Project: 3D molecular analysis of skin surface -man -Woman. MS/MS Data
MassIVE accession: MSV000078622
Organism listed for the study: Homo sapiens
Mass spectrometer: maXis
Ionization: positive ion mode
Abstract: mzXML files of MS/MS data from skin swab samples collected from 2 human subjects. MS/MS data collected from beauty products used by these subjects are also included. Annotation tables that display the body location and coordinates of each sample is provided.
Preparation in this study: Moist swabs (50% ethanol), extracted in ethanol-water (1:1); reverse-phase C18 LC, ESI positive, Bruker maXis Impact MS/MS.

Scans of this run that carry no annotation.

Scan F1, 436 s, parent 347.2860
pic 345.2529 / 0.960
pic 345.2270 / 0.800
pic 345.1450 / 0.700
pic 345.0644 / 0.720
pic 309.0909 / 0.820
pic 305.2404 / 0.820
pic 284.9002 / 0.880
pic 278.9293 / 0.920
pic 245.0666 / 1.000
pic 244.1236 / 0.500
pic 197.2296 / 0.780
pic 156.8437 / 0.800
pic 135.1176 / 0.720
pic 123.0734 / 0.660

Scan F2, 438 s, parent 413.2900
pic 411.3433 / 0.447
pic 411.3034 / 1.000
pic 397.2144 / 0.273
pic 378.8539 / 0.342
pic 370.2538 / 0.273
pic 331.1816 / 0.304
pic 310.1624 / 0.292
pic 296.1819 / 0.298
pic 295.2682 / 0.267
pic 295.2237 / 0.336
pic 284.2121 / 0.280
pic 237.2267 / 0.286
pic 141.1612 / 0.311
pic 105.0675 / 0.280

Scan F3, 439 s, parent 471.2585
pic 469.2905 / 0.091
pic 469.2335 / 0.061
pic 437.2547 / 0.064
pic 392.3436 / 0.197
pic 391.3421 / 1.000
pic 372.7738 / 0.065
pic 337.2426 / 0.062
pic 324.6805 / 0.067
pic 304.2919 / 0.068
pic 195.1216 / 0.141
pic 177.1102 / 0.085
pic 117.0984 / 0.095
pic 107.0884 / 0.065
pic 96.9956 / 0.061

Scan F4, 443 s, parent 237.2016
pic 220.2146 / 0.241
pic 219.2103 / 1.000
pic 200.9529 / 0.250
pic 199.0280 / 0.227
pic 195.1780 / 0.218
pic 191.1812 / 0.209
pic 191.1014 / 0.218
pic 139.1093 / 0.214
pic 138.0925 / 0.209
pic 135.1136 / 0.468
pic 127.1087 / 0.359
pic 125.0974 / 0.209
pic 96.0844 / 0.218
pic 95.0921 / 0.218

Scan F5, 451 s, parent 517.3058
pic 515.3927 / 1.000
pic 515.0955 / 0.093
pic 514.3554 / 0.114
pic 486.1342 / 0.074
pic 473.3222 / 0.096
pic 462.3653 / 0.085
pic 439.2964 / 0.080
pic 436.8971 / 0.074
pic 416.6917 / 0.088
pic 386.0147 / 0.083
pic 314.2802 / 0.077
pic 253.1875 / 0.108
pic 111.1231 / 0.083
pic 95.0320 / 0.095

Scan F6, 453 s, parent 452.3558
pic 450.3275 / 0.189
pic 436.3712 / 0.729
pic 435.3685 / 1.000
pic 435.2889 / 0.189
pic 418.1678 / 0.177
pic 392.3520 / 0.211
pic 391.3398 / 0.283
pic 368.3342 / 0.174
pic 323.2086 / 0.193
pic 299.2897 / 0.204
pic 287.2937 / 0.196
pic 239.1486 / 0.498
pic 177.1099 / 0.294
pic 133.0834 / 0.268

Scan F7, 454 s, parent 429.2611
pic 427.2988 / 1.000
pic 426.2887 / 0.515
pic 413.2257 / 0.078
pic 386.1985 / 0.078
pic 340.1911 / 0.081
pic 339.1751 / 0.092
pic 334.2199 / 0.088
pic 290.9176 / 0.079
pic 269.1900 / 0.090
pic 241.1262 / 0.115
pic 234.0528 / 0.106
pic 233.0735 / 0.079
pic 109.0996 / 0.083
pic 86.0272 / 0.074

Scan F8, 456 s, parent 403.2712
pic 401.2785 / 0.106
pic 384.1989 / 0.073
pic 369.3165 / 0.071
pic 320.1605 / 0.083
pic 311.2115 / 0.089
pic 306.7375 / 0.104
pic 303.1373 / 0.073
pic 277.1940 / 0.071
pic 220.0921 / 0.081
pic 172.1415 / 0.290
pic 171.1392 / 1.000
pic 170.9630 / 0.076
pic 115.9449 / 0.075
pic 85.9645 / 0.081

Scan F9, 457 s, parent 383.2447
pic 381.2973 / 1.000
pic 381.1585 / 0.159
pic 368.3992 / 0.318
pic 356.7624 / 0.172
pic 355.9021 / 0.180
pic 341.2381 / 0.193
pic 313.2017 / 0.155
pic 282.1928 / 0.236
pic 273.8906 / 0.146
pic 256.0696 / 0.150
pic 250.1743 / 0.180
pic 217.1203 / 0.180
pic 185.0376 / 0.193
pic 174.0472 / 0.180

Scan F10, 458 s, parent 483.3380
pic 481.8154 / 0.154
pic 481.3630 / 1.000
pic 481.3140 / 0.119
pic 478.2729 / 0.121
pic 456.8109 / 0.107
pic 441.3134 / 0.116
pic 441.2549 / 0.101
pic 265.3102 / 0.107
pic 265.1773 / 0.121
pic 216.1947 / 0.134
pic 203.8381 / 0.121
pic 203.1794 / 0.114
pic 166.0984 / 0.141
pic 155.1090 / 0.110

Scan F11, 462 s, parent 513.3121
pic 511.3469 / 0.815
pic 510.8453 / 0.704
pic 510.3456 / 1.000
pic 456.3203 / 0.603
pic 455.3133 / 0.751
pic 415.2911 / 0.354
pic 387.7954 / 0.323
pic 372.2682 / 0.492
pic 371.2527 / 0.809
pic 354.2521 / 0.793
pic 353.2428 / 0.333
pic 326.2636 / 0.317
pic 208.0014 / 0.323
pic 185.8422 / 0.323

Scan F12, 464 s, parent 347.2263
pic 345.2460 / 0.641
pic 345.2103 / 0.687
pic 345.1606 / 0.656
pic 345.0792 / 0.641
pic 332.2219 / 0.672
pic 307.1995 / 0.672
pic 292.0795 / 0.703
pic 272.7126 / 1.000
pic 252.0442 / 1.000
pic 226.1051 / 0.625
pic 205.1670 / 0.641
pic 185.1403 / 0.890
pic 163.9254 / 0.672
pic 97.0113 / 0.797
